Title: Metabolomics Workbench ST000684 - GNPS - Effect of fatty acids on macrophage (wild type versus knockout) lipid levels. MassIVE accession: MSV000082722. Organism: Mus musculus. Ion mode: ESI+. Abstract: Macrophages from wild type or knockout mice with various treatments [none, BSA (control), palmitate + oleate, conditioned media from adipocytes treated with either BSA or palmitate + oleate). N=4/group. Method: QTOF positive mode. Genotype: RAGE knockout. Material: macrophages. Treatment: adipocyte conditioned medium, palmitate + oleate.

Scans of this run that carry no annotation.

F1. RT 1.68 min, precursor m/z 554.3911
184.075|6
299.201|19
300.199|9
413.306|27
478.328|7
492.238|7
494.161|13
494.229|5
496.339|100
536.335|4

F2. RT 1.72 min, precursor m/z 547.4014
59.064|4
293.178|65
450.387|6
467.403|4
467.429|3
487.167|5
487.237|4
488.284|3
489.124|7
489.142|3
512.386|3
529.297|4
530.171|6
530.198|9
530.359|5
547.402|100

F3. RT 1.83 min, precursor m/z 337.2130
59.063|100
279.095|5
320.285|10
337.212|74

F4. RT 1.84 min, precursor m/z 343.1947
105.034|1
163.075|2
183.081|1
232.075|1
283.260|4
284.266|23
301.138|5
302.145|13
325.172|1
343.194|100

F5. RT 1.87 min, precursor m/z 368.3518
88.112|7
89.114|5
309.276|70
323.316|3
333.270|4
333.291|3
368.351|100

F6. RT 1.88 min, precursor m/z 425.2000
59.061|3
89.060|2
133.087|2
134.094|4
239.150|7
240.146|2
261.004|2
297.220|2
365.218|2
366.266|2
407.251|4
407.351|5
407.370|2
408.253|10
408.277|5
408.335|15
408.355|7
425.195|100

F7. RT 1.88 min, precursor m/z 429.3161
59.062|7
89.113|2
121.066|2
272.148|3
275.171|4
293.172|4
295.185|4
301.142|2
309.206|2
309.296|3
310.279|6
314.284|4
369.216|3
369.239|2
380.280|2
411.300|2
411.352|3
429.320|100

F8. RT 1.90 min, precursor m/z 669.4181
341.177|3
391.240|5
391.271|3
391.290|4
391.325|7
395.390|1
552.518|2
552.763|2
554.520|6
554.531|6
609.324|31
609.362|3
610.310|3
633.279|5
669.420|100

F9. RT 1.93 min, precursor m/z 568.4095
184.073|11
492.344|6
510.356|100
568.407|16

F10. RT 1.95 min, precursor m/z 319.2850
59.064|19
91.051|28
135.052|15
151.095|31
176.073|11
200.146|24
235.123|13
257.267|81
260.110|14
270.201|28
270.218|100
270.247|42
284.258|14
301.264|22
302.207|15
302.232|11
302.248|22
303.130|15

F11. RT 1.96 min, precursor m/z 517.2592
59.061|6
119.084|11
239.095|8
239.144|5
249.125|8
369.209|5
375.230|7
377.316|5
377.818|7
378.322|12
414.274|12
415.200|8
457.208|9
457.294|18
458.297|77
476.226|5
476.260|8
517.256|100

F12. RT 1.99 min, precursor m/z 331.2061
91.055|56
92.058|20
98.985|7
119.088|13
149.023|61
150.027|48
205.085|21
206.087|36
221.217|8
237.222|8
296.223|7
313.257|10
313.276|12
314.146|100
314.286|8
316.173|7
316.189|6
331.211|35

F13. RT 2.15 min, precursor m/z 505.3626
59.063|13
314.277|1
385.241|1
385.285|1
445.276|1
445.363|1
470.347|2
470.369|3
488.220|1
505.366|100

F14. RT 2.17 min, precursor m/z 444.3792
59.062|41
185.114|7
295.207|8
310.172|6
325.336|5
362.306|5
377.282|5
377.302|5
384.223|6
384.249|6
399.290|5
409.260|8
409.309|5
409.327|9
409.361|5
427.323|9
427.364|12
444.385|100

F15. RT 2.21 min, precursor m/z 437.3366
59.062|5
295.195|100
336.220|12
355.211|9
377.125|4
377.197|46

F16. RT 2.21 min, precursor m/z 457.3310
295.194|51
296.198|100
337.224|8
355.215|8
356.217|27
356.256|5
397.276|9
457.329|42

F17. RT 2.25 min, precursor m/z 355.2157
295.194|100
355.216|14

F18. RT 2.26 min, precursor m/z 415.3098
295.194|100
355.216|21

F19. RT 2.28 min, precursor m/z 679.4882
301.209|34
401.266|100
423.250|19
619.514|5

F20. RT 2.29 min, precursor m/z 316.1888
59.063|3
175.140|3
231.212|3
249.224|4
253.215|3
256.262|3
257.245|3
257.262|3
258.271|4
267.228|10
281.177|7
281.218|3
281.240|5
281.261|7
281.289|2
298.188|10
299.259|28
316.188|100

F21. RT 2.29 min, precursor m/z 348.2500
81.072|2
98.986|6
113.061|6
119.086|3
169.088|5
239.239|6
252.996|5
253.150|3
257.249|3
263.239|6
307.306|16
313.278|24
331.009|11
331.184|6
331.270|3
331.281|8
331.299|4
348.253|100

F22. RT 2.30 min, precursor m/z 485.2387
59.061|22
80.949|19
101.110|5
324.328|92
365.193|9
367.223|6
417.331|13
424.363|10
427.262|13
427.286|100
427.387|57
467.418|13
468.398|23

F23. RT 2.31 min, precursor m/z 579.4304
301.141|100
301.212|23
579.433|21

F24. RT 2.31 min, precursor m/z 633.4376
377.198|6
573.346|17
573.418|100

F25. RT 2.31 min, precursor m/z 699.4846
369.209|32
425.237|2
443.246|13
601.519|3
639.447|9
655.356|1
682.375|1
682.443|2
699.483|100

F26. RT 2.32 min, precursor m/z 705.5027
300.291|4
301.145|6
301.211|21
427.281|100
664.376|5
664.404|5
705.500|58

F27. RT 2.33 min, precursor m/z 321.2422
71.084|3
84.084|3
95.084|13
149.023|4
168.109|2
205.209|3
219.170|4
238.153|10
257.218|3
275.262|3
279.143|5
279.218|10
303.173|2
303.196|2
303.236|56
304.232|12
304.287|5
321.239|100

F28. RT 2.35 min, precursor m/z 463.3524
59.063|20
88.113|6
286.238|1
301.140|4
403.153|1
403.211|11
428.294|1
428.319|2
430.097|1
445.288|1
446.122|2
446.324|1
463.357|100

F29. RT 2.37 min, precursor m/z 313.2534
59.062|4
91.054|72
149.023|100
205.085|29
239.066|5
281.245|5
295.199|5
313.256|18

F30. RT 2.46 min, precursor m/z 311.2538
85.027|1
95.083|2
109.099|2
123.119|2
149.125|1
182.091|1
195.172|5
209.120|2
220.126|2
221.116|6
276.183|2
276.210|5
277.179|4
279.234|6
293.229|1
294.202|17
294.214|4
311.253|100

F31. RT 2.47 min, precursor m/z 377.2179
256.966|4
334.168|7
336.185|100

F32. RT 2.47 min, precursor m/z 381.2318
321.210|100
381.234|13

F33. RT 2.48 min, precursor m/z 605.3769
301.141|47
321.210|16
322.212|34
323.213|16
327.227|89
544.204|11
605.384|100

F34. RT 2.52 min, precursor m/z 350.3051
71.090|1
83.085|1
95.087|2
97.100|1
151.096|3
239.239|2
240.243|1
241.243|3
254.243|1
266.159|3
313.262|2
314.267|2
315.280|20
332.167|1
332.294|2
333.295|21
350.304|100

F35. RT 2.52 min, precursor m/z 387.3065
173.128|5
313.272|8
320.260|5
327.077|6
327.226|100
387.305|93

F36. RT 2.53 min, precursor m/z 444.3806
59.064|32
185.117|9
205.992|10
310.170|7
311.291|13
321.223|7
324.213|9
325.199|6
337.185|7
363.292|6
403.199|5
403.213|10
409.320|13
409.359|6
426.219|17
427.333|19
427.388|7
444.383|100

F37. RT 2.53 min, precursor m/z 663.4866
321.210|94
333.314|9
353.281|4
381.231|5
565.526|8
603.338|7
603.467|100

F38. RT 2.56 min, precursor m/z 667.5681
337.292|96
551.497|5
552.508|100
667.573|22

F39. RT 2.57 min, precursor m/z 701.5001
184.072|3
371.225|54
660.272|13
701.507|100

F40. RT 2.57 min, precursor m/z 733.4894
377.195|7
403.211|16
403.284|10
435.238|6
451.234|22
599.430|25
673.469|100
716.521|5

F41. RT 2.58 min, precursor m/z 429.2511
295.194|93
369.230|12
429.253|100

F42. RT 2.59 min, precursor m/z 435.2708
59.064|6
104.993|17
157.091|5
293.187|4
352.196|7
353.268|100
354.322|5
375.246|11
376.263|5
377.128|5
399.322|8
400.329|16
417.342|11
418.343|8

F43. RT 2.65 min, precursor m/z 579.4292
301.142|100
579.426|12

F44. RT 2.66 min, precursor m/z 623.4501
89.061|2
133.085|4
177.113|2
221.137|2
313.307|2
328.087|3
353.210|2
353.273|2
482.351|4
482.379|2
561.221|1
563.323|1
588.430|1
605.376|2
614.915|2
614.940|13
615.440|4
623.452|100

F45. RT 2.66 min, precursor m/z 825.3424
59.062|4
184.072|1
379.280|3
495.199|1
653.549|1
721.176|1
721.448|2
763.193|1
763.234|1
765.259|2
765.399|1
765.464|5
765.533|2
782.426|1
807.482|2
807.513|2
808.586|1
825.341|100

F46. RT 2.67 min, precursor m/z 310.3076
57.073|6
101.062|8
149.023|35
177.162|11
205.091|6
226.090|8
228.231|6
237.111|12
247.166|8
250.176|43
251.123|17
265.153|7
265.166|9
265.191|7
268.262|7
293.177|85
293.246|7
310.308|100

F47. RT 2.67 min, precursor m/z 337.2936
59.063|59
337.291|100

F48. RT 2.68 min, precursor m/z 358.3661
95.084|2
121.104|4
135.114|2
136.125|2
149.131|2
229.036|2
248.245|8
256.964|7
265.254|5
266.256|19
284.264|4
323.294|2
340.292|33
340.358|6
341.094|28
341.188|2
341.295|2
358.365|100

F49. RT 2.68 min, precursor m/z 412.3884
59.064|64
100.109|17
211.154|16
233.065|16
314.288|14
345.275|15
353.265|44
353.282|33
359.318|15
363.284|26
376.314|26
377.302|37
377.335|16
377.360|37
395.107|21
395.314|32
395.348|100
395.366|21

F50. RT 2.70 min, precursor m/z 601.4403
89.060|3
117.089|1
133.084|5
177.111|4
221.142|1
301.141|1
309.190|1
416.253|4
426.333|3
480.807|1
481.302|1
541.207|1
541.295|1
583.203|1
584.409|1
592.927|13
593.430|5
601.442|100

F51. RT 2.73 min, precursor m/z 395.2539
189.089|5
195.124|9
321.211|100
337.293|7
353.272|4
363.287|5
377.134|5
377.338|6
378.268|27
378.327|9

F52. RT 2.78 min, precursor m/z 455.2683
321.210|100
395.248|21
455.269|77

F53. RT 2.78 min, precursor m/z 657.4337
301.141|100
379.282|16
657.442|41

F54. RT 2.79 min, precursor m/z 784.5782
309.277|19
599.510|3
724.474|2
748.395|1
748.467|3
766.547|1
767.290|2
767.532|11
767.563|2
782.080|1
784.583|100

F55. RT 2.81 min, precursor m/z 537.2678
213.003|5
403.214|25
477.249|100
537.268|46

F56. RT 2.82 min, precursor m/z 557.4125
59.061|16
89.062|28
133.085|37
177.109|32
221.140|19
279.099|15
279.171|14
301.142|26
371.229|25
372.233|47
453.198|22
477.254|13
497.229|13
497.282|15
499.280|24
540.411|19
548.896|100
549.396|27

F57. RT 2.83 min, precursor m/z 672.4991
171.101|1
227.127|6
316.190|2
381.228|8
394.308|2
399.236|17
467.372|12
483.368|12
509.404|1
527.253|1
552.512|3
574.491|3
612.185|1
637.470|24
655.471|3
655.502|2
670.339|1
672.502|100

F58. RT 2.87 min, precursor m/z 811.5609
321.209|31
395.245|21
455.265|65
626.520|3
659.484|7
659.509|5
751.537|13
751.570|4
811.558|100

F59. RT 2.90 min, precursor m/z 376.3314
135.117|4
247.242|7
248.245|6
249.248|13
256.963|5
265.251|11
266.257|15
267.260|36
285.270|7
339.288|5
341.297|96
359.306|100
376.326|76

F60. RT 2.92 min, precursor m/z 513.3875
59.062|34
89.059|17
133.086|52
321.207|65
327.204|86
328.199|30
328.212|37
353.216|17
379.167|31
453.202|94
453.223|17
455.266|70
477.238|34
495.393|22
496.358|19
496.398|42
504.875|100
505.375|27

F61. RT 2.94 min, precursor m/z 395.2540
59.066|1
181.098|1
195.122|3
196.125|2
252.139|1
274.934|1
303.260|1
321.211|26
335.233|5
337.230|1
377.280|2
377.329|2
377.344|2
378.261|8
378.309|1
378.333|2
395.259|100

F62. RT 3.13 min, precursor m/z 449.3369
59.062|28
104.992|5
315.229|5
367.282|69
389.262|23
449.339|100

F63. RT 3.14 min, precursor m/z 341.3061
95.087|4
110.033|5
182.066|5
183.071|5
228.088|7
229.041|5
241.109|8
283.171|4
301.140|50
309.271|14
323.226|100
323.266|6
324.146|11

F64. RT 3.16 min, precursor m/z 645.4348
301.075|5
301.139|100
367.279|11
610.449|5

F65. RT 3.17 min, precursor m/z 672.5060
171.100|1
227.128|5
381.223|9
394.299|2
399.238|21
467.378|12
483.368|14
531.400|3
547.013|2
552.518|1
574.494|3
612.513|2
637.461|26
654.486|1
655.456|2
672.504|100

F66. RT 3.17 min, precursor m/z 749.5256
367.283|13
405.222|5
405.291|3
465.248|20
615.469|17
629.478|41
689.497|81
732.422|4
749.522|100

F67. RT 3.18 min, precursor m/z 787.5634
309.211|17
383.250|7
401.258|3
443.268|66
635.488|7
653.502|5
667.518|4
727.543|31
787.559|100

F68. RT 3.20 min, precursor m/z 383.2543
301.142|5
323.225|100
383.252|51

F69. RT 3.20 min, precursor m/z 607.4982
301.140|45
323.224|100
329.242|28
607.496|94

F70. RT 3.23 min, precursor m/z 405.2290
323.227|100
345.228|5
364.246|11
405.229|84

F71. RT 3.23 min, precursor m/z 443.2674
309.212|11
323.227|100
383.252|23
425.374|10
443.265|17

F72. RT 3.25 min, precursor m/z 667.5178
309.210|11
323.227|38
323.316|3
383.246|5
552.505|73
607.499|45
667.517|100

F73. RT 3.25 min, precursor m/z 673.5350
227.129|6
329.244|100
367.285|15
381.227|4
389.254|4
399.247|6
400.242|12
468.370|6
613.503|51
638.475|21

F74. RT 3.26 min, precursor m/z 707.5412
317.121|54
317.199|22
345.300|27
351.319|35
362.328|23
363.297|52
413.251|23
429.236|61
429.256|100
429.291|47
592.532|36
647.424|30
647.450|64
647.469|61
647.524|41
663.421|27
663.466|83
672.539|22
